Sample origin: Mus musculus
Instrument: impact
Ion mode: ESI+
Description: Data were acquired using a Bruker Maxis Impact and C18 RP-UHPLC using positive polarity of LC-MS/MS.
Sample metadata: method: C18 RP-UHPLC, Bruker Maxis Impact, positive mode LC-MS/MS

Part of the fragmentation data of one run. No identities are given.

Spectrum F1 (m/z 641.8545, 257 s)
m/z Intensität
101.0703 21
130.0638 34
159.0898 100
185.0903 14
187.0845 13
231.1682 24
256.1265 16
273.1526 14
297.1525 36
298.1154 21
315.1411 20
384.1841 67
385.1873 13
410.2357 16
469.2720 14
497.2666 50
498.2692 14
610.3491 28

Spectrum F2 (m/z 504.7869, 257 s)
m/z Intensität
84.0440 8
86.0956 23
101.0707 11
120.0785 16
132.1008 10
136.0739 100
137.0782 10
183.1478 50
199.1781 8
211.1417 38
228.1686 14
233.1622 17
249.1567 21
261.1570 11
264.1312 14
339.1987 62
340.2029 12
502.2608 19

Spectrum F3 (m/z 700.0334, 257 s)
m/z Intensität
120.0795 100
121.0830 10
129.1005 9
141.1002 8
169.0952 12
199.1051 11
217.1309 27
219.1459 8
227.1009 24
245.1252 14
267.1460 78
268.1500 15
295.1412 58
296.1436 14
326.1664 15
394.2096 18
694.8665 17
695.3674 14

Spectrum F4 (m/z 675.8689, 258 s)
m/z Intensität
86.0954 27
120.0795 50
204.1316 14
217.1289 20
227.1005 23
233.1617 90
234.1645 18
245.1253 19
247.1389 13
261.1564 100
262.1593 14
326.1687 32
351.1984 20
360.2246 28
450.2689 11
461.2441 11
471.2169 12
473.2379 12

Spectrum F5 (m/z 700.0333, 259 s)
m/z Intensität
120.0795 100
121.0829 10
129.1004 9
141.1001 7
169.0956 14
199.1063 11
217.1309 29
219.1473 8
227.1006 27
245.1252 16
267.1464 72
268.1502 14
295.1411 55
296.1437 13
326.1682 15
394.2079 15
694.8678 16
695.3668 12

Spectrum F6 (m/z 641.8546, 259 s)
m/z Intensität
86.0970 17
101.0712 18
129.1010 18
130.0650 38
159.0891 100
185.0909 20
231.1685 21
242.1463 17
297.1526 37
298.1149 26
315.1407 21
384.1840 68
385.1870 15
410.2346 18
469.2705 23
497.2674 60
498.2712 17
610.3499 19

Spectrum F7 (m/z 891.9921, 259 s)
m/z Intensität
136.0741 49
169.1320 17
181.0949 32
183.1474 12
197.1262 17
211.1417 15
258.1061 11
275.0995 14
292.1263 85
293.1288 14
342.2351 38
421.1676 66
422.1702 14
617.2860 13
681.4105 34
681.9129 26
730.3679 19
891.9922 100

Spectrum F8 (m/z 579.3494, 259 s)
m/z Intensität
86.0960 23
110.0692 33
129.1011 56
130.0490 46
136.0737 15
147.0749 65
173.1268 14
183.1478 23
211.1419 27
223.1543 14
251.1475 15
260.1568 25
347.1783 25
365.1888 100
366.1931 15
393.2322 20
478.2723 52
479.2736 22

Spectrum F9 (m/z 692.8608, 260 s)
m/z Intensität
120.0794 82
204.1320 10
217.1309 17
227.1003 29
245.1258 16
267.1461 100
268.1500 21
295.1409 95
296.1442 19
326.1676 29
351.1984 19
394.2081 29
450.2664 10
460.7416 10
471.2186 10
473.2336 10
676.3589 40
677.3616 16

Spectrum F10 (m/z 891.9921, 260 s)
m/z Intensität
136.0741 61
169.1319 19
181.0949 37
183.1472 14
197.1267 20
211.1417 16
258.1055 14
275.0996 19
292.1263 100
293.1292 16
342.2351 43
421.1672 69
422.1698 14
617.2852 13
681.4110 32
681.9116 24
730.3686 17
891.9921 89

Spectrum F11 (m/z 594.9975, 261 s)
m/z Intensität
70.0657 16
86.0953 18
132.0996 16
136.0740 100
137.0781 10
155.0786 9
169.1306 30
181.0952 57
183.1475 23
197.1260 19
211.1420 12
258.1072 10
264.1316 9
275.1008 19
292.1254 58
293.1294 12
342.2350 8
421.1667 33

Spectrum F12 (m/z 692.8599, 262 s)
m/z Intensität
120.0792 92
199.1048 9
204.1319 11
217.1309 19
227.0996 32
245.1250 17
267.1458 100
268.1487 21
295.1404 99
296.1432 20
326.1667 31
351.1980 20
394.2079 24
450.2655 10
471.2177 10
473.2338 9
676.3576 41
677.3623 14

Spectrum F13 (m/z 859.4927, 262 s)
m/z Intensität
169.1315 58
197.1260 48
211.1417 28
230.1105 70
231.1673 39
240.0947 33
258.1051 76
437.1992 34
441.3006 37
454.2243 25
615.8643 39
616.3648 27
730.9410 52
731.4443 41
850.4869 41
850.9896 45
851.4886 30
859.4929 100

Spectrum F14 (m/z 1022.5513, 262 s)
m/z Intensität
370.1354 25
400.1451 33
441.3015 35
499.1762 42
511.1769 21
529.1860 60
730.9430 19
879.9525 19
980.0287 33
980.5295 37
981.0309 21
995.0319 93
995.5341 100
996.0345 61
996.5365 29
1013.0417 21
1013.5446 24
1022.5483 28

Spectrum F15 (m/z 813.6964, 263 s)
m/z Intensität
86.0956 33
101.0694 17
120.0791 100
129.1004 16
173.1254 39
201.1219 30
226.1149 33
233.1609 45
245.1832 48
261.1552 33
292.1284 15
354.2080 41
360.1877 18
730.4008 18
732.4235 23
732.9193 19
781.9559 28
782.4538 17

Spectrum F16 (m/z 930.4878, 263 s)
m/z Intensität
120.0793 42
143.1160 42
233.1261 72
245.1823 42
261.1194 58
613.7947 58
614.2991 32
649.3143 100
649.8151 51
650.3145 30
722.8497 41
734.3655 47
734.8674 36
808.4004 30
844.9340 43
845.4360 43
845.9345 28
930.4916 30

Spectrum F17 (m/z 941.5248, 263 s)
m/z Intensität
136.0737 42
169.1312 12
181.0946 24
197.1256 12
211.1412 12
231.1669 14
292.1251 66
421.1662 51
441.3011 22
615.8627 12
730.3670 18
730.9431 20
731.4439 16
825.9421 19
826.4435 17
882.4839 15
882.9849 15
941.5241 100

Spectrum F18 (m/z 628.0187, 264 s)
m/z Intensität
70.0654 12
86.0959 31
136.0737 100
137.0767 9
169.1312 28
181.0947 56
183.1467 15
197.1256 20
211.1409 9
231.1667 33
258.1049 13
264.1316 10
275.0985 16
292.1254 77
293.1282 14
421.1661 37
422.1705 9
617.2825 10

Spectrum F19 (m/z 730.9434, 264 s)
m/z Intensität
169.1313 100
183.1470 14
197.1258 80
211.1415 15
231.1676 24
310.2087 17
367.2293 11
441.3016 13
510.7960 29
511.2985 18
559.3214 32
559.8230 22
615.8627 38
616.3649 30
616.8661 14
672.4037 19
672.9069 19
730.9429 50

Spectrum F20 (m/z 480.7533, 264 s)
m/z Intensität
70.0650 9
86.0957 7
119.0465 9
136.0737 100
137.0783 10
147.0420 8
169.1315 14
181.0941 32
202.0831 6
227.0999 7
230.1122 5
275.0999 6
292.1251 19
409.2022 6
421.1654 8
436.7160 7
457.7229 9
458.2245 7

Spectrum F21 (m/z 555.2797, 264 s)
m/z Intensität
86.0961 25
102.0534 11
120.0789 100
132.1006 14
136.0738 84
193.0945 12
217.1307 20
219.1453 27
221.0880 15
223.1042 21
227.0999 33
245.1243 17
247.1408 14
249.1573 28
277.1497 22
326.1710 12
334.1718 31
469.2392 16

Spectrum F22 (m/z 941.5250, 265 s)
m/z Intensität
136.0738 41
181.0949 25
211.1415 13
231.1676 14
292.1256 68
421.1670 54
422.1697 12
441.3022 23
615.8635 13
617.2859 13
730.3681 19
730.9439 20
731.4452 17
825.9435 18
826.4448 17
882.4852 15
882.9858 15
941.5254 100

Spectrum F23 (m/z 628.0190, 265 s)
m/z Intensität
70.0650 14
86.0961 33
118.0850 9
136.0738 100
137.0768 10
169.1311 26
181.0949 56
183.1468 20
197.1259 20
211.1410 14
231.1671 32
258.1047 12
264.1308 9
275.0987 19
292.1255 74
293.1281 13
421.1660 34
510.7980 9

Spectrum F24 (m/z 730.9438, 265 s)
m/z Intensität
86.0956 13
169.1314 100
183.1465 13
197.1258 79
211.1416 16
231.1664 19
310.2095 17
367.2296 12
441.2995 13
510.7961 24
511.2958 16
559.3209 28
559.8246 21
615.8628 31
616.3651 25
672.4044 16
672.9061 11
730.9424 37

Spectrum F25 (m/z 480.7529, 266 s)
m/z Intensität
86.0964 11
91.0536 7
119.0479 7
120.0789 19
136.0735 100
137.0781 7
147.0413 11
169.1302 12
181.0950 28
191.1159 16
192.1178 12
219.1100 9
220.1153 7
275.1002 8
292.1258 22
421.1680 9
457.7272 13
458.2260 9

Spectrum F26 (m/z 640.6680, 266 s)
m/z Intensität
70.0653 5
86.0959 5
119.0474 5
136.0739 100
137.0773 9
147.0419 9
169.1317 12
181.0945 32
182.0982 4
197.1260 5
202.0829 4
230.1102 4
231.1682 3
258.0779 4
275.1011 6
292.1257 21
612.3242 4
620.8354 4

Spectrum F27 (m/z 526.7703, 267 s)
m/z Intensität
120.0793 100
121.0827 9
141.1005 11
166.0845 37
169.0949 18
199.1056 24
217.1310 45
219.1466 44
227.0999 54
245.1257 39
247.1412 29
265.1517 8
316.1622 12
318.1772 13
326.1670 14
374.1668 10
415.2289 9
471.2173 16

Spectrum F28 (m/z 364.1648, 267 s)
m/z Intensität
103.0530 15
120.0792 100
121.0823 9
221.0929 3
222.0999 7
235.0888 3
262.1188 6
275.1270 3
284.1302 4
285.1219 6
317.1350 5
319.0941 4
326.1401 34
335.1512 3
340.1404 3
341.1459 4
349.1422 5
358.1565 3

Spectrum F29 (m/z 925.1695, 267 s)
m/z Intensität
130.0641 26
159.0897 100
183.1471 17
211.1420 36
231.1681 30
261.1195 24
298.1161 24
315.1411 50
359.2239 18
374.2032 21
743.7379 20
848.1132 18
848.4495 33
848.7806 27
849.1175 17
881.4666 35
881.8063 23
925.1696 56

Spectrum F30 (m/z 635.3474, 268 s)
m/z Intensität
70.0657 10
86.0973 13
110.0700 9
120.0805 10
129.1018 8
136.0737 100
137.0763 7
169.1300 15
181.0955 27
183.1475 13
187.1429 19
197.1257 9
200.1359 9
216.1022 7
217.0796 8
227.1048 9
275.1031 7
292.1268 25

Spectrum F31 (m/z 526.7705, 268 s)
m/z Intensität
120.0793 100
121.0823 9
141.1007 9
166.0847 28
169.0952 18
199.1050 21
217.1307 45
218.1346 8
219.1462 39
227.0997 51
245.1256 32
247.1405 27
316.1610 11
318.1767 9
326.1667 11
374.1672 11
415.2284 8
471.2196 12

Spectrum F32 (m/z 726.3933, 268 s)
m/z Intensität
150.0569 17
169.1317 39
197.1265 65
199.1063 35
227.1000 100
249.1243 25
295.1866 14
296.1933 69
297.1950 13
326.1680 39
342.1777 25
395.2612 36
425.2601 12
455.2604 35
475.2171 52
492.3120 17
583.3165 50
584.3208 20

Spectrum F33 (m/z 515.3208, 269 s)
m/z Intensität
70.0663 14
86.0950 14
110.0704 36
136.0731 15
183.1472 29
211.1416 18
223.1542 19
233.1368 10
245.1817 11
251.1466 22
347.1798 29
348.1694 10
365.1885 100
366.1901 23
393.2303 10
478.2709 58
479.2747 12
489.2753 13

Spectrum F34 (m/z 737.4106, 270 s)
m/z Intensität
70.0657 12
110.0705 13
183.1470 67
189.0850 16
211.1416 58
217.0796 38
245.1832 19
251.1476 12
316.1470 12
342.2349 100
343.2379 20
461.7300 12
510.2572 10
559.2294 10
566.7980 12
615.3230 20
615.8253 17
672.3121 11

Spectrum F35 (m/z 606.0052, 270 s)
m/z Intensität
84.0435 18
86.0958 40
110.0700 30
120.0797 52
130.0483 58
136.0743 38
147.0748 62
187.1417 100
191.1162 51
199.1797 17
215.1365 37
219.1103 83
223.1527 47
227.0999 16
251.1463 22
260.1575 19
279.1672 15
332.1936 41

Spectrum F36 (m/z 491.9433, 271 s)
m/z Intensität
70.0647 35
84.0448 32
86.0959 78
102.0547 28
110.0704 100
115.0866 26
129.1012 43
136.0729 39
155.0908 26
183.1107 27
226.0793 28
226.1164 42
231.1199 79
244.0897 35
246.1610 25
251.1522 38
266.1215 30
355.1544 32

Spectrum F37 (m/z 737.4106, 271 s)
m/z Intensität
70.0653 12
110.0701 15
183.1466 74
189.0851 18
211.1416 61
217.0798 43
229.1516 18
245.1827 23
251.1473 13
316.1460 14
342.2351 100
343.2376 16
461.2826 11
461.7305 16
566.8000 11
615.3237 21
615.8252 11
672.3135 14

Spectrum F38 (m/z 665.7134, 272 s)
m/z Intensität
86.0956 76
101.0704 24
120.0794 28
129.0989 25
136.0740 100
146.1169 33
169.1312 36
183.1481 38
197.1256 26
211.1413 26
230.1103 25
231.1678 62
249.1565 78
258.1058 54
277.1518 31
292.1241 33
405.2079 51
534.2501 40

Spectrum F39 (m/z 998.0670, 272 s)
m/z Intensität
101.0695 19
136.0740 20
231.1678 18
249.1561 39
258.1049 44
277.1523 25
292.1266 16
405.2087 71
421.1665 18
441.3016 33
534.2489 65
535.2513 16
730.3687 20
730.9425 18
843.4510 18
882.4860 18
882.9879 18
998.0656 100

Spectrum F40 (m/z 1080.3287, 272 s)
m/z Intensität
136.0740 42
159.0897 66
231.1679 54
233.1255 38
261.1199 36
292.1260 63
315.1418 52
635.3444 46
643.8560 39
699.3711 100
699.8739 77
772.9064 72
773.4073 67
773.9097 37
829.4442 87
829.9472 84
830.4471 43
928.5137 47

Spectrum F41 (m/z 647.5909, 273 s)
m/z Intensität
86.0961 27
110.0699 27
129.1005 21
130.0634 19
136.0748 100
146.1145 25
159.0901 51
223.1532 17
251.1470 18
279.1304 54
297.1527 16
307.1225 19
315.1432 18
376.1868 17
384.1817 33
411.7224 21
497.2648 42
610.3484 23

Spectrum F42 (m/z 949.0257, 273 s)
m/z Intensität
136.0740 27
169.1317 28
197.1264 30
211.1419 21
231.1673 27
279.1308 84
307.1254 95
310.2089 20
436.1664 59
441.3022 36
615.8640 24
632.2847 24
730.9442 39
731.4441 29
745.3685 25
833.4431 19
833.9428 18
949.0253 100

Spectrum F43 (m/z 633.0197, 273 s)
m/z Intensität
70.0652 14
86.0956 22
116.0695 19
118.0860 8
120.0780 9
136.0735 53
169.1322 35
183.1470 16
197.1251 27
202.0832 15
231.1660 34
273.1053 14
279.1302 100
280.1327 13
307.1259 46
436.1670 18
510.7997 16
511.2978 12

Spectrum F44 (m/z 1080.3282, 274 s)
m/z Intensität
136.0741 53
159.0898 78
231.1677 51
233.1262 41
261.1199 45
292.1249 67
315.1420 72
635.3463 39
644.3595 40
699.3710 100
699.8747 70
772.9059 55
773.4097 70
773.9102 38
815.4421 40
829.4500 70
829.9474 56
928.5145 50

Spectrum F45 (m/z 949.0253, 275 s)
m/z Intensität
136.0735 29
169.1319 33
183.1470 19
197.1254 40
211.1415 25
231.1682 33
279.1309 94
307.1255 100
308.1292 18
310.2091 19
436.1657 54
441.3020 37
615.8629 19
632.2868 21
730.9424 36
731.4453 24
745.3672 23
949.0265 76

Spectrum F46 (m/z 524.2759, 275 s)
m/z Intensität
86.0966 50
120.0790 69
132.0999 35
171.0745 73
183.1466 73
200.1021 17
211.1428 39
219.0772 56
219.1085 11
228.1682 18
242.1461 17
245.1825 19
247.0704 22
339.1985 100
340.2036 20
344.1252 20
347.1651 17
410.2350 58

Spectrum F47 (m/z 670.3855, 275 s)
m/z Intensität
70.0648 26
86.0960 41
132.1005 23
136.0738 100
169.1307 26
181.0948 25
183.1463 42
197.1261 18
199.1781 62
211.1417 19
227.1727 65
258.1059 22
292.1266 56
342.2343 23
390.2364 15
421.1677 32
647.3309 29
654.3601 17

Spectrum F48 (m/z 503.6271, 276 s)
m/z Intensität
86.0970 20
91.0539 4
110.0689 8
120.0814 5
129.0987 13
136.0741 100
137.0769 9
159.0904 5
193.0934 15
221.0903 7
231.1214 12
249.1572 12
258.1085 4
260.1922 4
277.1473 4
334.1708 9
355.2563 5
436.2256 4

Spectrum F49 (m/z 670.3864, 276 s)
m/z Intensität
70.0651 36
86.0960 65
129.1006 45
136.0733 100
169.1308 42
173.1272 54
181.0949 38
183.1476 44
197.1258 43
199.1774 73
201.1221 60
211.1408 29
217.1293 32
227.1714 79
292.1255 61
342.2359 30
421.1671 37
647.3318 33

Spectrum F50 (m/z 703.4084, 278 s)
m/z Intensität
70.0650 18
86.0959 65
136.0739 100
169.1314 25
181.0953 32
183.1463 29
199.1781 86
211.1418 20
227.1727 90
231.1670 82
258.1049 32
292.1256 78
390.2339 24
405.2091 18
421.1660 56
518.2919 22
647.3315 56
648.3356 21

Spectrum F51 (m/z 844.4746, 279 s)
m/z Intensität
110.0699 6
183.1469 34
187.1417 88
188.1451 10
211.1414 42
215.1364 43
245.1824 11
316.1823 9
342.2346 100
343.2374 22
431.2080 15
530.2748 7
552.3680 9
607.3121 7
722.3847 6
778.9282 6
779.4296 6
844.4736 18

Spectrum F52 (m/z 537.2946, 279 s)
m/z Intensität
70.0654 10
84.0444 8
86.0956 30
136.0736 100
137.0769 14
147.0419 7
169.1326 19
181.0950 22
183.1472 6
197.1245 7
199.1774 36
227.1717 21
249.1564 10
258.1033 8
292.1257 22
457.7248 6
514.2723 7
518.2906 7

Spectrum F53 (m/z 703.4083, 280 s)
m/z Intensität
86.0958 79
136.0739 100
169.1314 27
181.0949 33
183.1473 25
199.1785 86
211.1420 20
227.1730 93
231.1678 90
258.1051 31
292.1259 80
390.2336 25
405.2100 20
421.1671 49
518.2921 23
534.2497 19
647.3326 54
648.3354 20

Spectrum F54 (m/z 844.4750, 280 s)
m/z Intensität
136.0746 12
183.1470 37
187.1418 96
188.1447 11
197.1262 8
211.1414 38
215.1363 49
245.1814 12
296.1944 9
316.1807 8
340.1567 10
342.2351 100
343.2386 20
431.2086 16
552.3682 9
828.4523 13
828.9558 13
844.4743 15

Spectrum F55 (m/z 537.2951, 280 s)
m/z Intensität
70.0649 11
84.0442 9
86.0953 39
129.1010 9
136.0741 100
137.0775 11
169.1307 24
181.0942 26
197.1231 6
199.1786 30
227.1710 19
249.1557 14
258.1053 10
292.1243 16
457.7270 11
514.2692 16
514.7688 6
522.7848 6

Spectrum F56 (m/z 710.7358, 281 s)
m/z Intensität
70.0652 18
86.0962 59
136.0735 81
169.1347 12
181.0934 19
183.1453 16
197.1263 14
199.1779 100
205.0944 13
211.1420 18
227.1721 53
231.1662 23
249.1585 14
292.1258 47
365.1909 22
393.2314 13
421.1646 12
478.2688 12

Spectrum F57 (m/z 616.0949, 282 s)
m/z Intensität
86.0961 100
102.0538 45
110.0694 34
129.1021 33
136.0730 35
200.1366 34
226.1158 49
231.1203 52
244.0878 59
251.1528 42
294.1414 31
355.1627 38
431.9233 35
506.9595 42
519.3070 66
539.9991 39
549.6431 67
549.9771 48

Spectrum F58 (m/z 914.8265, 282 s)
m/z Intensität
136.0759 26
173.1263 36
197.1252 42
201.1201 55
226.1164 36
227.1002 52
296.1931 49
300.1900 39
326.1664 56
340.1561 53
342.1784 41
453.2411 51
455.2576 42
475.2163 71
583.3174 100
584.3196 34
638.3415 44
653.3500 57

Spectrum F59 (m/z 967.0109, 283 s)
m/z Intensität
136.0730 26
197.1263 28
217.1308 32
227.0993 79
235.1419 37
245.1259 25
263.1357 28
296.1933 35
326.1672 44
340.1583 31
342.1774 36
455.2592 45
475.2162 89
537.2952 25
583.3176 100
584.3203 38
638.3417 46
888.4569 27

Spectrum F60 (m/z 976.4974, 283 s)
m/z Intensität
136.0734 89
217.1310 94
226.1153 23
227.0996 27
235.1412 100
245.1249 66
263.1353 64
340.1569 60
360.1861 24
453.2379 32
475.2162 43
700.3505 30
700.8521 25
709.6923 33
710.0281 38
710.3602 28
756.8917 28
910.9642 28
